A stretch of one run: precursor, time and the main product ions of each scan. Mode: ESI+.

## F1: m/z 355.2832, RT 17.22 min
65.8980:5.41  104.8724:8.12  123.1137:5.01  131.0897:6.09  139.1046:5.28  171.1282:7.04  195.1129:5.55  196.0620:4.87  197.8413:6.09  205.1384:6.77  208.0966:5.28  216.9232:4.60  273.3400:5.01  314.9061:6.77  315.1489:5.82  319.9770:7.71  336.2821:5.95  353.3039:5.55  355.2783:100.00.

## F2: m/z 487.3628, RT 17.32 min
99.0609:0.79  166.9442:0.74  177.1030:0.76  196.0624:0.91  203.1482:1.02  216.1787:0.88  225.9316:0.72  232.0121:0.72  262.1154:0.79  282.2571:0.74  283.7571:0.77  319.6572:0.74  366.8826:0.81  369.7885:0.88  394.4362:0.77  395.7733:1.00  397.8985:0.77  417.6754:0.76  428.2523:1.02  428.9075:0.79  447.0170:0.91  459.4914:0.81  466.3515:0.90  473.1716:1.11  475.9899:0.77  485.2971:0.79  485.3453:1.07  487.3592:100.00.

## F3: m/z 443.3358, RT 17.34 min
154.1629:1.50  158.9592:1.08  187.9596:1.56  203.8917:1.22  213.9367:1.16  258.7553:1.10  265.9473:1.02  266.9707:1.19  285.8256:1.33  294.2588:1.13  294.3455:1.50  295.8417:1.02  298.7174:1.27  303.2095:1.13  336.3483:1.33  340.3424:1.45  343.9171:1.45  374.2293:1.08  387.9990:1.36  396.2915:1.27  405.0761:1.70  409.4864:1.42  414.9579:1.10  425.5005:1.19  426.4741:1.33  440.8517:1.36  441.2451:1.22  443.3316:100.00.

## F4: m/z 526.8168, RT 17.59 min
139.9375:9.02  217.0962:8.23  226.9505:8.83  301.1143:9.02  320.1494:9.61  348.2248:7.84  355.1410:7.26  362.8148:7.45  393.2128:9.41  433.7822:12.74  463.2505:9.61  492.2199:7.84  507.3299:8.43  524.3123:10.59  525.2842:24.12  526.8140:100.00.

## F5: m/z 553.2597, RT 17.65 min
126.0666:10.33  165.0035:5.94  226.9503:6.08  265.9603:5.80  329.2007:5.66  334.1993:6.22  346.6588:6.22  419.1704:6.37  420.1918:5.52  421.3778:5.37  441.9907:5.66  451.1724:5.52  459.1296:4.95  463.5671:5.37  469.0555:6.22  473.1725:6.65  476.3296:6.08  488.8824:4.95  489.3138:6.65  514.9701:5.80  519.8369:4.95  519.9050:6.93  528.1790:5.23  550.6083:6.65  551.2477:6.08  551.4470:4.95  551.5452:4.95  553.2583:100.00.

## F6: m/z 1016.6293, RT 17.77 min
226.9520:16.30  242.9296:7.17  263.0146:5.06  265.9503:4.92  309.7913:5.62  326.9496:7.31  353.2250:4.92  362.9190:5.20  392.2917:5.48  440.2665:5.62  480.2362:5.20  483.3248:4.92  498.8942:8.15  604.9014:5.20  683.4359:7.17  694.4272:5.06  702.9024:5.90  785.3975:5.20  836.8722:5.06  885.0710:5.90  885.4678:5.48  916.2134:5.06  928.7023:6.46  971.3848:5.90  981.8279:5.20  985.9295:5.48  1014.3351:7.31  1016.6193:100.00.

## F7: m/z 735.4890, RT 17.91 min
153.1595:11.64  158.9574:7.64  164.0132:7.64  175.1357:9.82  177.0903:7.09  184.8925:8.00  186.1177:10.55  193.1587:8.18  226.9585:8.73  244.1702:8.54  247.2464:7.28  276.2711:8.36  279.0836:9.45  302.7017:7.45  307.1957:10.73  401.9635:9.27  429.2468:7.45  430.9200:10.91  430.9887:7.82  432.1299:8.18  445.3366:7.28  458.2307:7.82  482.9512:7.82  559.8031:8.91  577.5537:7.64  599.4979:7.45  722.5660:7.45  735.4835:100.00.

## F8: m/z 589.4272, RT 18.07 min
138.9429:8.47  158.9670:9.32  162.0534:7.79  172.1219:7.46  172.2159:6.10  173.0750:14.75  198.9714:7.12  208.9477:6.78  226.9559:6.10  277.8373:5.93  299.2755:6.61  381.3247:6.27  462.1532:6.95  500.0520:6.10  501.1826:4.58  505.0179:5.93  525.2866:12.37  545.4843:5.93  548.9529:7.63  573.5555:6.78  582.4076:10.17  583.7581:6.10  587.3983:12.37  587.4346:8.81  587.5302:4.24  589.4296:100.00.

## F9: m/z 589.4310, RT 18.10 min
78.1008:6.37  97.0978:5.78  100.9798:6.52  174.0729:6.52  205.0905:6.22  217.1104:9.48  276.9359:6.82  291.1846:6.82  337.2550:6.52  341.2729:5.93  352.3215:8.29  379.2291:6.22  409.4674:6.52  410.9387:7.41  441.2625:10.67  453.1356:5.63  453.9113:5.48  460.3539:8.45  515.4755:6.07  555.2621:5.93  555.3794:8.15  571.2512:6.82  574.7195:6.37  586.3630:7.70  586.4401:5.93  587.4191:16.74  587.5974:6.67  589.4253:100.00.

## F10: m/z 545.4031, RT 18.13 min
158.9546:6.32  171.1546:6.04  173.0794:6.32  185.8920:4.81  213.1142:6.46  251.9783:7.56  265.9610:5.22  286.9210:5.08  288.1967:5.77  289.1098:5.63  304.9256:5.49  314.7374:6.18  331.3307:4.94  340.7142:5.49  375.2127:7.42  383.2162:5.49  394.8634:7.56  399.2180:5.08  413.2457:8.11  427.2482:5.08  461.2041:5.91  481.2679:5.49  501.1872:19.23  502.2095:5.63  511.8127:6.73  526.2270:6.46  542.4396:4.94  545.4010:100.00.

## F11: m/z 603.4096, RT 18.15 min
79.0428:8.23  158.9695:8.68  165.9069:6.62  173.0774:4.85  220.9543:5.29  226.9553:12.21  263.1282:5.88  266.9680:5.88  333.9441:5.73  425.1318:5.88  443.1916:7.06  501.2722:5.15  504.2399:5.15  504.4098:5.73  516.3340:6.47  521.1300:5.59  537.3428:6.47  543.4780:6.32  555.3086:6.18  557.3225:6.91  566.8924:4.56  599.8666:6.62  599.9056:8.68  600.4849:7.50  603.4081:100.00.

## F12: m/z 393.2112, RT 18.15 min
107.9667:6.26  168.0725:7.71  170.9410:5.24  173.9861:6.55  204.0911:7.14  226.9439:6.11  245.0692:6.84  294.9357:5.82  304.0702:5.09  316.3493:8.29  327.1953:8.15  365.6513:5.82  390.3088:5.97  391.1981:12.37  393.2082:100.00.

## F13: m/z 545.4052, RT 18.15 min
173.0785:4.95  177.1613:4.59  199.1259:4.47  207.0074:5.55  220.9523:6.76  226.9439:6.40  242.9209:4.59  265.7920:5.92  304.9141:5.19  341.1991:5.31  369.1917:4.95  377.6530:4.47  399.2296:5.07  411.3702:4.47  426.3228:7.37  461.2105:6.16  477.1674:5.31  478.3942:4.47  497.2653:4.95  497.8291:4.71  499.0422:5.44  501.1858:7.61  503.2036:5.19  503.2393:5.31  532.3487:5.44  541.7672:5.07  542.2908:7.24  545.4010:100.00.

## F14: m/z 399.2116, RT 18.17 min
129.9873:5.53  145.0956:4.50  158.9627:5.78  181.1122:6.56  183.0862:5.40  214.8177:4.63  219.9766:4.88  243.0114:6.17  265.9644:3.99  300.1341:5.40  301.1764:6.56  302.1477:5.65  310.2800:4.63  311.9335:5.14  317.2853:4.63  329.2426:4.75  345.1931:4.50  366.9276:4.37  397.2446:5.14  397.3269:9.90  399.2095:100.00.

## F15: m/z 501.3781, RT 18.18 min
158.9676:6.95  226.9525:23.11  227.1603:5.44  227.1843:7.25  243.0766:5.74  262.3030:6.65  294.9432:9.22  362.9243:6.49  366.9053:6.34  380.7700:6.19  382.2278:5.29  386.3714:5.44  386.8567:5.89  392.0295:5.44  399.2036:5.74  425.6706:8.31  431.2860:6.80  434.1386:5.74  437.2440:5.29  467.0879:5.74  473.2463:6.04  486.2809:7.40  498.3056:8.91  498.4478:6.04  498.5055:5.44  499.2613:7.25  499.3013:6.04  501.3762:100.00.

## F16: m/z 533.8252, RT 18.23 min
185.1680:6.80  223.0568:4.84  225.1036:7.97  269.8144:5.36  285.0056:4.84  327.2600:5.49  361.2648:4.57  363.2991:6.67  468.2359:6.93  473.2927:5.10  481.0707:4.84  481.2628:5.75  513.4570:5.49  514.2195:5.75  519.1281:4.71  523.8276:4.57  530.3705:7.32  531.2332:5.49  531.3333:4.05  531.3813:9.15  531.4580:5.62  533.8231:100.00.

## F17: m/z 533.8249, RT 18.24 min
235.2002:7.10  242.9303:7.30  268.2085:9.12  299.0656:7.71  391.2645:9.33  398.7249:7.30  418.2656:9.33  445.2977:7.30  459.4019:7.91  473.3839:7.71  473.4229:7.91  481.2534:7.10  482.2625:8.11  486.2009:7.71  500.1902:7.71  515.4617:9.53  520.8167:8.32  531.3069:7.10  531.3879:8.92  531.9357:8.32  533.8219:100.00.

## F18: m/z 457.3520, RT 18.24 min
110.0990:6.89  120.9680:6.01  133.1030:5.57  260.7543:7.48  280.2511:8.06  303.1062:5.28  324.8451:5.87  337.2841:10.27  394.8000:5.87  411.3098:7.33  417.2974:5.57  439.4162:6.45  455.3107:13.49  457.3497:100.00.

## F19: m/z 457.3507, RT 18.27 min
111.1122:8.96  120.9662:6.52  134.1085:7.13  239.1514:7.74  316.3604:9.17  337.2772:8.96  359.2616:9.98  386.1872:8.15  393.2044:8.96  409.3549:10.80  417.3263:7.33  423.7916:7.33  439.2290:9.17  440.0762:8.96  454.9723:8.55  455.2754:10.59  455.3141:27.91  455.4521:9.98  457.3500:100.00.

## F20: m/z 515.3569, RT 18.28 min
107.9669:4.98  129.9668:4.98  141.1028:5.66  195.1774:5.21  208.1001:5.10  229.0479:4.87  287.1775:4.64  295.1618:4.53  299.0648:10.30  301.1312:4.87  334.2574:4.64  338.2309:5.10  357.1650:4.53  382.2819:4.87  390.8911:4.64  402.2383:4.64  406.2600:4.53  441.2740:4.64  442.3211:7.59  443.2886:5.78  459.2840:4.87  476.0080:4.98  480.4257:4.76  482.8149:5.10  511.6555:5.44  512.0292:4.76  513.2865:4.64  515.3539:100.00.

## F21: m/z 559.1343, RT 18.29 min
140.9633:3.55  149.1073:3.03  217.0958:4.66  218.0999:3.11  267.1439:3.11  298.8834:3.26  403.8324:3.18  443.3052:3.33  454.7174:3.85  466.3907:4.37  492.1528:4.29  502.4499:3.41  518.2177:3.55  525.4102:3.11  526.3185:3.55  533.7370:3.55  545.1456:3.11  546.8105:3.78  555.3702:3.41  555.7997:5.70  556.1510:3.41  556.3188:13.62  556.7679:3.85  557.3386:3.41  557.3808:4.22  557.4161:4.81  557.5815:3.11  559.1316:100.00.

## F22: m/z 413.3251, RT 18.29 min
113.0402:6.26  133.1008:5.85  140.9680:5.71  148.9907:5.44  173.0739:5.44  184.8813:5.04  187.0118:5.44  344.1949:5.17  345.1964:6.53  349.1745:8.84  350.2289:5.17  363.9638:6.53  371.1428:4.08  371.1702:6.26  372.0773:5.17  372.1640:6.12  381.3290:4.76  385.3583:6.81  387.4240:5.85  396.7008:5.71  411.2657:5.44  411.3003:5.58  413.3231:100.00.

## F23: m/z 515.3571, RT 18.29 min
182.1635:3.62  217.1017:3.92  226.9462:4.60  239.0990:4.11  254.1409:4.50  270.7801:3.52  310.2375:7.54  320.8615:4.02  338.2207:3.92  340.2480:3.52  430.9383:3.62  450.7578:4.80  457.2973:3.43  459.2700:4.90  462.3505:4.41  469.3354:4.02  472.0125:3.82  477.2988:5.09  482.2989:4.80  502.8292:4.41  512.0020:3.52  512.3353:6.17  513.2593:4.60  513.3430:3.13  513.4200:3.82  515.3569:100.00.

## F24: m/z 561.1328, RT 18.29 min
122.0959:5.68  135.0736:4.03  141.1288:6.19  158.9998:4.33  265.3317:4.23  281.2985:4.75  304.9144:4.44  314.6774:4.95  359.2329:4.75  395.1049:3.71  424.5088:3.71  426.9358:4.03  469.8659:5.06  478.8563:3.82  522.0760:4.75  525.2460:3.71  526.8529:4.13  540.2817:5.06  541.3926:4.03  544.4813:4.13  555.1122:3.71  557.2667:6.60  557.8636:6.19  559.1301:100.00  559.2831:4.44  559.3765:67.68  559.4612:3.92  561.1288:39.62.

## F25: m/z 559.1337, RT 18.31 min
117.0965:4.00  135.0042:4.42  158.8492:4.58  210.1089:4.33  226.9443:3.83  261.3043:3.50  359.8895:3.83  401.9467:4.08  446.9500:4.92  453.2246:3.58  455.3287:3.58  458.0381:4.25  468.4345:3.58  488.8687:4.33  489.1504:4.00  514.4909:4.17  529.4691:4.17  542.3932:3.67  544.2119:4.00  544.5229:3.83  555.3546:3.83  555.8059:3.58  555.8569:4.25  556.3176:6.34  556.5386:4.00  556.7869:4.50  557.3799:5.00  559.1293:100.00.

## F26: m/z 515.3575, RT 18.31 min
97.0605:3.95  158.9646:6.19  167.0112:7.04  173.0764:5.98  176.9840:4.48  182.8948:4.06  184.8785:4.16  226.9534:5.44  241.9263:4.48  243.9379:4.27  253.0917:4.38  307.9001:3.84  316.1478:5.02  351.9331:4.27  362.9302:3.95  401.3005:4.38  417.3383:3.84  427.3100:4.91  435.3456:4.48  457.7527:5.02  469.3331:3.84  484.3816:3.95  497.3545:5.55  502.0037:7.26  503.3647:4.91  512.3262:4.80  513.4200:4.16  515.3530:100.00.

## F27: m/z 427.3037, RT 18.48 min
158.9673:12.50  173.0793:8.51  226.9466:22.40  295.0628:8.86  311.2785:5.90  339.2064:7.81  358.2757:6.77  363.3189:6.25  385.1751:6.25  387.3186:6.77  396.3207:6.95  420.9939:6.42  425.2662:8.16  425.3127:5.73  427.3028:100.00.

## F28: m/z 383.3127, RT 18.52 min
123.9215:7.83  136.0422:8.44  139.0792:7.83  164.9190:8.63  209.0112:10.85  223.1255:7.43  229.7985:9.64  271.1634:7.03  320.1524:9.04  323.0757:7.03  329.1246:7.83  342.9075:7.83  378.7217:7.83  381.4029:7.83  383.3106:100.00.

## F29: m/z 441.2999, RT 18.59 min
151.9621:4.27  161.0267:3.66  235.1975:3.12  237.1367:3.66  240.8999:3.58  264.9625:3.20  301.1417:3.35  308.1520:3.58  311.0096:4.04  315.1634:6.63  363.2241:3.20  369.1924:3.27  370.2219:3.88  371.1638:3.81  374.6621:3.81  385.3118:3.50  387.3304:3.66  400.0779:3.66  408.2525:3.27  415.2961:3.20  420.6877:3.20  434.3044:5.79  438.2397:3.66  438.4053:3.50  439.2251:5.56  439.2668:3.81  439.3777:3.96  441.2972:100.00.

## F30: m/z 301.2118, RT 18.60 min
96.0885:8.11  184.8842:5.83  198.2510:5.67  210.9246:7.45  211.9306:5.83  241.8895:5.67  283.1743:10.05  285.0432:7.29  299.0902:5.67  301.2105:100.00.

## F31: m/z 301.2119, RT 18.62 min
54.9939:2.24  115.1341:1.77  156.1044:1.96  177.8961:2.19  183.1668:1.87  184.8894:1.82  189.0916:1.96  195.1134:1.77  199.8092:2.29  201.9389:1.87  211.9334:2.29  229.8347:1.77  232.2064:1.82  232.9774:3.59  242.1772:2.24  252.8448:2.29  257.2455:3.12  258.2632:1.77  283.1773:1.82  283.2146:2.01  283.7340:1.91  299.1243:1.87  301.2113:100.00.

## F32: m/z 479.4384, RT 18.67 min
125.1095:10.96  161.0466:9.53  167.0574:10.35  185.0327:9.94  211.2181:12.37  221.1733:13.18  225.1432:10.96  226.1367:10.35  261.1441:9.53  291.8403:13.59  321.3259:25.95  322.3247:14.00  400.9695:10.55  404.6885:9.33  421.3654:11.97  422.3524:11.77  423.3853:10.75  431.0991:9.33  440.1049:10.96  441.2923:13.18  442.3139:16.64  459.4088:10.75  461.4288:34.08  462.4348:13.59  465.4108:10.55  476.3375:16.22  477.2559:9.12  479.4364:100.00.

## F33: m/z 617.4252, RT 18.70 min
173.0747:25.93  198.9689:7.55  199.1346:8.16  226.9454:10.82  263.2468:8.16  265.9499:8.16  302.0506:9.59  324.2395:8.16  337.1237:7.35  337.2735:7.55  399.2819:7.76  443.3054:7.55  466.2362:8.16  483.0118:9.80  493.0233:7.35  501.4557:7.76  502.2092:8.78  503.3696:7.96  536.4997:8.78  570.1703:7.96  573.4229:9.80  574.4766:7.96  587.9694:7.55  602.5662:8.16  613.4957:8.57  615.1417:22.85  615.4556:7.76  617.4224:100.00.

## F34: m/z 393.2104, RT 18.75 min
201.7919:7.14  280.7614:7.14  305.1335:7.52  313.1682:7.52  323.2511:7.71  377.2088:7.33  379.3379:9.21  387.8199:9.59  390.3089:6.77  391.2855:14.48  393.2091:100.00.

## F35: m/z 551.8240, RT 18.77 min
158.0250:83.64  198.9969:92.73  384.1638:83.64  387.1538:65.45  389.7389:83.64  390.2184:78.18  405.9992:83.64  415.1619:70.91  459.2872:96.36  461.9527:100.00  473.3411:72.73  483.3748:69.09  498.2873:74.55  502.8069:70.91  525.2963:94.55  548.3082:98.18  548.7951:67.27.

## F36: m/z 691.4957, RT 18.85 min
159.1251:6.05  173.0763:11.87  212.0954:5.33  215.1411:5.81  226.9469:8.36  274.1505:4.84  275.1250:6.29  302.9155:5.08  325.2827:4.84  344.0948:5.69  352.3025:5.08  391.9813:5.33  441.3248:7.02  532.2844:6.05  541.8181:5.69  544.8243:7.87  546.8099:5.81  550.5139:6.41  552.4933:7.99  552.5261:4.72  567.6505:5.21  602.2966:4.96  617.5834:4.72  635.4828:5.57  635.5631:6.41  681.1553:7.14  689.4787:6.90  691.4924:100.00.

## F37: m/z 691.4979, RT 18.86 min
109.0988:4.17  173.0737:3.60  216.9314:5.02  217.1073:3.60  226.9486:8.43  275.1565:3.60  280.8911:4.07  282.2771:3.79  401.9104:4.64  537.0107:5.21  549.4929:6.82  552.5073:4.17  565.6938:4.17  619.9846:3.98  621.9387:4.35  650.5225:4.07  667.9274:5.21  672.5649:3.98  673.7216:3.98  679.0583:3.69  686.1772:4.26  686.9803:3.79  687.5230:5.40  688.5176:4.74  689.4109:4.35  689.5574:6.06  689.5916:5.97  691.4921:100.00.

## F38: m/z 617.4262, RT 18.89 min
99.9903:8.21  136.1119:7.06  149.0345:6.40  173.0812:7.88  197.9819:6.57  201.0857:7.88  217.1063:13.46  233.9201:6.40  241.1191:7.56  263.2577:6.24  311.2164:6.08  439.3373:6.24  441.3044:6.73  481.3727:6.40  488.3849:6.57  515.0104:7.71  543.3812:7.39  578.9886:6.40  592.1706:8.21  597.4957:7.23  613.8718:9.36  614.5487:11.33  615.1474:19.21  615.2123:7.06  615.4205:7.39  615.4827:11.16  615.5389:6.57  617.4194:100.00.

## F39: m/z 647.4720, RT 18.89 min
158.9659:3.85  217.1017:7.12  226.9484:4.52  229.1051:3.35  244.2351:3.27  284.2304:3.69  325.2365:4.10  333.1956:3.18  362.9363:4.02  414.8213:3.77  444.0977:3.10  490.3618:3.27  512.1102:3.18  521.1397:3.60  531.4496:3.18  582.9896:3.60  585.5779:4.19  604.2577:3.52  613.0322:3.69  613.3868:4.10  613.8801:3.77  627.3766:4.52  629.5670:3.43  634.4957:3.60  645.4214:3.69  645.4887:4.52  645.7299:3.52  647.4697:100.00.

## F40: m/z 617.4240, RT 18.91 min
173.0735:6.53  175.9525:7.00  201.1022:6.53  227.0996:6.53  260.2207:7.00  262.2215:5.91  263.2506:12.90  267.9865:7.31  311.3035:6.84  336.9292:6.38  392.1661:7.15  431.2225:6.22  441.3005:8.71  502.1945:9.17  511.3166:6.38  547.3494:7.15  589.3586:6.53  609.2717:6.38  613.8988:6.69  614.3325:5.91  614.4410:6.06  614.5743:6.53  615.1105:6.38  615.1510:11.98  615.4857:6.38  615.5292:6.22  615.6010:6.22  617.4197:100.00.

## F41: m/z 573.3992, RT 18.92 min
133.0821:6.12  188.2273:7.87  193.0694:8.04  226.9496:7.87  243.9541:9.44  249.1770:6.47  302.1398:6.47  343.1390:6.29  393.1995:6.12  412.3634:7.87  425.2628:7.17  437.1862:6.82  441.2892:11.89  441.3536:9.09  451.2006:6.47  463.4158:8.04  485.4632:6.64  507.2159:9.97  507.2473:7.17  529.3765:6.82  549.8948:8.04  570.3058:12.59  571.3738:6.47  571.4265:9.44  571.5118:7.17  573.3959:100.00.

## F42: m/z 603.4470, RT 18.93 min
113.9115:4.28  116.1035:3.74  142.9385:3.12  158.9771:4.28  173.0771:3.03  201.1250:4.19  226.9481:6.24  251.2142:4.01  294.9119:4.01  329.1496:4.90  333.9406:4.99  386.2381:3.21  430.9207:4.64  469.9346:3.56  470.3403:3.21  503.3110:4.10  534.3024:6.41  539.1624:3.12  542.4348:3.39  547.3362:3.56  548.6921:3.83  578.1456:3.21  582.4799:4.10  599.4789:2.67  601.4207:4.37  601.4890:4.99  601.7304:4.28  603.4432:100.00.

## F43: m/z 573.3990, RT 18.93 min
104.0488:4.68  157.0805:5.30  217.1060:4.56  226.9560:4.68  234.1270:5.30  301.2172:4.68  326.1953:5.92  362.9201:6.29  368.1867:4.44  369.1803:4.32  439.1493:5.92  441.2986:9.50  495.4873:4.81  503.2484:5.92  504.8213:6.04  511.4794:6.16  515.3443:5.06  524.7896:4.56  533.9988:4.56  536.3701:5.18  536.4346:6.41  538.9776:5.67  555.9094:4.93  557.3557:6.41  571.3417:8.88  571.4984:5.55  571.8029:5.06  573.3970:100.00.

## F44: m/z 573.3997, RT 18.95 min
134.1109:7.31  226.9519:3.81  237.1031:7.15  265.9647:7.15  299.1212:6.36  303.1900:6.52  304.9774:6.84  322.1573:7.31  349.1835:6.36  362.9284:5.72  371.1617:6.20  381.0575:5.56  396.3367:5.56  420.8838:13.99  437.1754:5.88  441.2971:11.29  442.3174:5.56  499.3502:6.52  503.0887:7.15  511.2554:6.68  515.4899:6.04  527.3882:7.47  567.5239:6.99  570.3540:6.04  570.8573:5.72  571.4279:8.75  573.3974:100.00.

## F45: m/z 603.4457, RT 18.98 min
126.0015:2.93  128.9520:2.63  129.9915:2.71  173.0772:7.29  182.0959:3.08  226.9564:3.76  263.9681:3.76  265.9589:3.45  288.0848:2.63  331.0114:3.45  343.2791:2.85  362.9104:3.23  374.2181:3.38  379.9808:2.71  395.2805:2.55  405.2047:2.63  414.0141:2.85  422.8856:4.43  453.0755:4.36  475.4034:3.91  508.0635:3.91  535.4570:3.08  546.5488:2.85  554.5673:4.06  569.3694:4.06  601.4367:4.58  601.4775:4.58  603.4404:100.00.

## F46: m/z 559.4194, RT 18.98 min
128.1373:2.45  182.9618:2.66  185.1462:2.61  209.7913:2.09  265.0914:2.19  294.9457:2.03  329.2463:2.24  347.2956:2.66  352.9018:3.13  355.8752:2.24  359.8700:1.98  365.2971:1.98  402.0657:2.03  440.0835:2.09  441.2952:2.35  450.0684:2.50  452.0551:2.03  476.1849:2.45  477.8367:2.40  501.4447:2.03  516.3019:2.14  516.6773:2.71  528.2736:2.14  539.4159:2.09  556.3212:2.14  556.4249:2.35  556.8428:2.61  559.4178:100.00.

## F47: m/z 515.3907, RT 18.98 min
107.9666:6.49  128.9542:8.00  149.0997:5.28  158.9618:7.54  226.9557:17.04  240.9236:5.43  242.9083:5.88  243.9423:7.39  247.8686:5.28  264.9326:6.03  278.0925:6.94  311.9289:6.03  319.3047:7.84  352.2537:6.18  390.6620:5.88  395.3217:6.34  400.9092:6.49  419.1081:5.43  447.9133:9.80  455.3066:6.94  460.2934:7.24  473.4007:6.18  498.8861:7.39  504.8385:5.58  504.9727:5.43  512.3185:6.49  513.4612:5.58  515.3892:100.00.

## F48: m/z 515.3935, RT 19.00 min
107.9624:2.60  150.1391:2.70  153.1735:2.97  175.9524:2.23  180.9588:3.23  189.9541:1.96  226.9539:2.60  242.8150:2.17  242.9204:2.60  243.9395:3.50  301.0818:2.49  311.1258:2.12  338.1465:2.81  346.2501:2.70  352.2534:1.96  364.0501:2.44  400.4387:2.38  415.2863:2.38  434.8255:2.12  445.2253:2.12  457.4449:2.33  480.5855:1.96  497.3931:1.96  498.2857:2.28  511.8114:2.86  513.3218:2.60  513.3522:2.28  515.3896:100.00.

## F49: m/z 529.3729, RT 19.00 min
184.8862:6.51  188.0906:5.68  206.0602:6.09  224.9390:5.68  226.9519:5.12  255.9806:5.82  265.9603:12.61  277.1537:5.82  284.7196:6.93  304.9135:6.09  359.1866:6.65  369.8797:6.37  370.3123:6.09  377.8960:5.26  425.7263:5.40  442.0895:6.65  456.3898:5.96  457.1129:5.68  464.2298:5.68  475.3987:6.09  482.1226:5.54  497.3132:7.20  511.4467:7.48  526.8431:7.20  527.2950:7.48  527.4342:7.62  527.7746:6.23  529.3657:100.00.

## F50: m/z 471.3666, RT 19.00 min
129.9868:9.31  133.9790:4.36  135.0038:4.48  139.0436:6.02  198.0905:5.90  226.9525:4.24  250.7249:4.24  253.2208:6.49  265.9679:10.61  266.9642:5.54  298.2841:4.83  311.7037:4.13  336.2899:5.54  338.1465:4.60  373.3020:5.54  376.8714:4.72  383.3944:5.07  395.3134:4.13  401.7621:4.83  407.6600:4.36  423.2495:4.72  452.4398:4.24  467.0816:5.43  468.0994:29.13  469.1032:21.58  469.3231:4.01  471.3610:100.00.

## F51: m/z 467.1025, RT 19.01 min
122.9503:5.45  129.9838:10.04  173.0733:5.16  226.9614:5.02  255.0961:6.17  255.1406:7.46  265.9591:9.61  270.1563:6.74  272.1730:5.88  274.1665:5.60  296.7015:5.31  302.9242:5.60  362.0099:5.02  374.4180:7.60  385.0330:6.03  394.2022:5.60  400.2237:7.46  422.8197:5.02  431.3669:5.16  432.2768:7.89  443.3961:5.74  449.3926:5.02  465.2938:6.31  467.0998:100.00.

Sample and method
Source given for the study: Microbial and fungal isolates from lichen
Acquired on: maXis
Preparation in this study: Agar plugs extracted with 4:1 ethyl acetate-methanol plus 0.1% TFA, sonicated, dried, resuspended in acetonitrile; UHPLC Kinetex C18 with water/acetonitrile formic acid gradient, maXis Q-TOF, ESI positive, data-dependent MS/MS.
Study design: Microbial isolates (bacteria, fungi, cyanobacteria) were cultured from a Peltigera hymenina lichen on different agar media and extracted for LC-MS/MS. The data were co-networked with lichen scrape spectra to assign molecules to producer microbes.
Sample: material: agar culture extract
Data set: Lichen isolates
